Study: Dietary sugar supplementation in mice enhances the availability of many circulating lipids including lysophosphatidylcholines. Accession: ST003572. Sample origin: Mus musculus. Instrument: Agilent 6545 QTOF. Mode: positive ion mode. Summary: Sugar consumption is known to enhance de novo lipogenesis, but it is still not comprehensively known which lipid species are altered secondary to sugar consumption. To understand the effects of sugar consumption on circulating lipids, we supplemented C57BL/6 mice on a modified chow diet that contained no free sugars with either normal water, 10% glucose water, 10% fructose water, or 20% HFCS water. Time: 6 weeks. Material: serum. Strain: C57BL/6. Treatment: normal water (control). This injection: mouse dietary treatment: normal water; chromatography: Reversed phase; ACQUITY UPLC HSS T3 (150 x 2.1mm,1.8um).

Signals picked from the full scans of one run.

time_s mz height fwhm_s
1002 635.5 4.6e2 7
1003 668.6 9.3e2 5
1003 484.4 4.5e2 31
1003 918.6 3.2e2 2
1004 358.3 9.7e2 6
1004 893.5 3.2e2 5
1005 346.3 5.7e2 8
1006 1004.5 3.5e2 9
1006 818.6 1.0e3 16
1008 820.6 3.3e2 5
1009 788.6 6.6e2 3
1009 793.6 4.1e2 7
1009 616.5 4.3e2 100
1010 835.6 6.1e2 5
1010 849.6 3.8e2 12
1010 742.5 7.1e2 6
1010 946.5 3.1e2 6
1010 877.5 3.0e2 3
1011 792.5 1.4e3 6
1011 968.5 4.6e2 5
1011 469.4 4.0e2 5
1011 840.6 3.9e2 7
1012 772.6 1.0e3 9
1012 990.4 3.0e2 4
1013 445.4 4.3e2 5
1014 832.6 4.1e2 10
1014 694.6 3.4e2 5
1014 242.9 8.3e2 33
1014 227.0 3.2e2 3
1015 202.9 3.2e2 12
1016 572.4 4.5e2 35
1017 775.5 8.1e2 8
1017 264.9 6.8e2 15
1018 660.5 5.2e2 53
1018 774.5 1.5e3 8
1019 685.5 7.2e2 5
1019 768.6 1.1e3 2
1019 936.6 2.9e2 4
1020 680.5 4.1e2 5
1020 629.6 6.5e2 5
1020 716.4 4.4e2 34
1021 911.6 4.5e2 4
1021 804.6 2.9e2 7
1022 304.3 4.0e2 6
1022 794.5 7.4e2 5
1022 486.4 4.6e2 3
1022 285.3 4.4e2 7
1022 822.6 4.3e2 6
1023 924.3 2.0e3 5
1023 563.6 5.9e2 8
1023 925.3 2.0e3 5
1023 346.3 1.3e3 6
1023 1199.8 5.0e2 4
1024 1215.7 7.7e2 4
1024 597.5 6.3e2 4
1024 694.6 5.5e2 9
1024 156.1 5.2e2 6
1024 767.6 5.0e2 13
1024 247.2 4.7e2 7
1024 212.2 4.7e2 4
1024 418.4 4.0e2 5
1024 170.2 3.7e2 6
1024 427.4 3.5e2 6
1024 790.6 1.3e3 6
1024 792.6 1.0e3 8
1024 263.2 6.5e2 8
1024 730.5 5.9e2 7
1024 556.5 5.2e2 4
1024 686.6 5.2e2 6
1024 509.5 4.2e2 4
1024 718.6 4.1e2 6
1024 310.3 3.0e2 3
1025 592.6 1.6e3 5
1025 198.2 4.7e2 7
1025 735.5 4.2e2 4
1025 226.2 3.8e2 3
1025 652.6 3.6e2 2
1025 778.6 3.3e2 4
1025 257.3 1.1e3 7
1025 265.3 8.2e2 8
1025 339.3 7.6e2 8
1025 391.3 3.9e2 7
1026 787.6 3.9e2 8
1026 731.5 3.8e2 5
1026 360.4 3.6e2 6
1026 506.5 3.6e2 3
1026 383.3 3.1e2 3
1026 764.6 2.9e2 5
1026 783.6 1.2e3 10
1026 744.6 6.6e2 3
1026 524.5 5.2e2 5
1026 771.6 3.1e2 5
1026 483.4 3.1e2 6
1027 776.6 4.8e2 6
1027 754.6 3.9e2 9
1027 798.6 1.3e3 4
1027 777.6 7.4e2 11
1027 832.6 7.4e2 6
1027 369.4 6.0e2 13
1027 915.5 4.7e2 11
1028 1054.5 6.3e2 10
1028 820.6 4.4e2 4
1028 1076.5 3.7e2 7
1028 941.6 1.6e3 9
1028 780.6 1.3e3 9
1028 878.6 9.0e2 6
1028 816.6 8.2e2 7
1028 753.6 6.7e2 7
1028 184.1 3.5e2 7
1028 1273.9 3.1e2 2
1029 872.6 1.6e3 7
1029 798.6 1.2e3 2
1029 857.1 7.3e2 8
1029 1668.2 3.6e2 3
1029 746.6 3.3e2 5
1029 892.7 1.5e3 6
1029 1032.5 7.6e2 9
1029 820.6 5.3e2 6
1029 992.6 4.7e2 8
1029 821.6 4.6e2 8
1029 1055.5 3.6e2 7
1030 942.6 7.3e2 9
1031 924.6 2.0e3 8
1031 860.6 6.1e2 10
1031 914.5 7.7e2 8
1031 916.5 4.8e2 9
1032 746.5 1.5e3 7
1032 778.6 3.8e2 3
1032 756.6 1.3e3 10
1032 908.6 3.0e2 8
1033 744.6 1.0e3 5
1034 677.5 1.3e3 5
1034 337.3 7.8e2 6
1034 639.5 4.6e2 5
1034 199.0 4.4e2 10
1035 634.5 8.0e2 6
1035 683.5 6.0e2 6
1036 694.5 9.3e2 6
1036 569.4 6.9e2 4
1036 547.4 6.6e2 7
1036 305.1 3.5e2 4
1036 744.6 1.7e3 3
1036 708.5 5.2e2 6
1037 264.9 4.8e2 7
1037 440.4 3.2e2 5
1038 750.5 1.3e3 10
1038 810.6 1.2e3 9
1038 672.4 3.4e2 9
1038 582.5 1.5e3 5
1038 650.6 6.7e2 6
1038 660.5 4.6e2 34
1038 832.6 4.2e2 4
1039 530.4 5.6e2 7
1039 651.6 5.0e2 9
1039 751.5 7.4e2 9
1040 665.6 6.3e2 10
1040 617.5 5.9e2 5
1040 766.6 3.9e2 6
1041 980.5 5.6e2 8
1042 1002.5 4.6e2 8
1042 820.6 3.5e2 4
1042 867.5 2.0e3 7
1042 840.5 8.9e2 8
1042 700.5 5.0e2 2
1042 798.6 4.5e2 12
1042 818.6 3.4e2 4
1042 284.3 2.8e2 3
1043 958.5 6.9e2 8
1043 842.5 4.8e2 8
1043 770.6 4.0e2 13
1043 722.5 5.4e2 8
1043 936.6 2.8e2 8
1044 798.5 1.6e3 8
1044 783.1 8.1e2 6
1044 700.5 7.2e2 6
1044 687.6 6.1e2 6
1044 484.4 4.2e2 37
1045 673.5 8.5e2 6
1045 814.5 8.4e2 6
1045 716.4 3.7e2 17
1046 908.5 3.4e2 8
1046 706.5 3.1e2 3
1046 807.6 1.6e3 6
1046 808.1 1.4e3 6
1046 744.6 4.5e2 4
1046 701.5 4.2e2 4
1046 1592.2 3.7e2 2
1046 711.5 3.1e2 4
1047 917.6 1.8e3 7
1047 902.6 4.5e2 6
1047 849.6 1.4e3 3
1047 752.6 4.7e2 14
1047 968.6 4.6e2 10
1047 796.6 4.4e2 6
1047 632.5 3.4e2 4
1048 834.1 5.1e2 6
1048 1213.4 4.5e2 3
1048 1237.9 4.4e2 4
1048 1642.2 4.0e2 3
1048 822.6 3.3e2 5
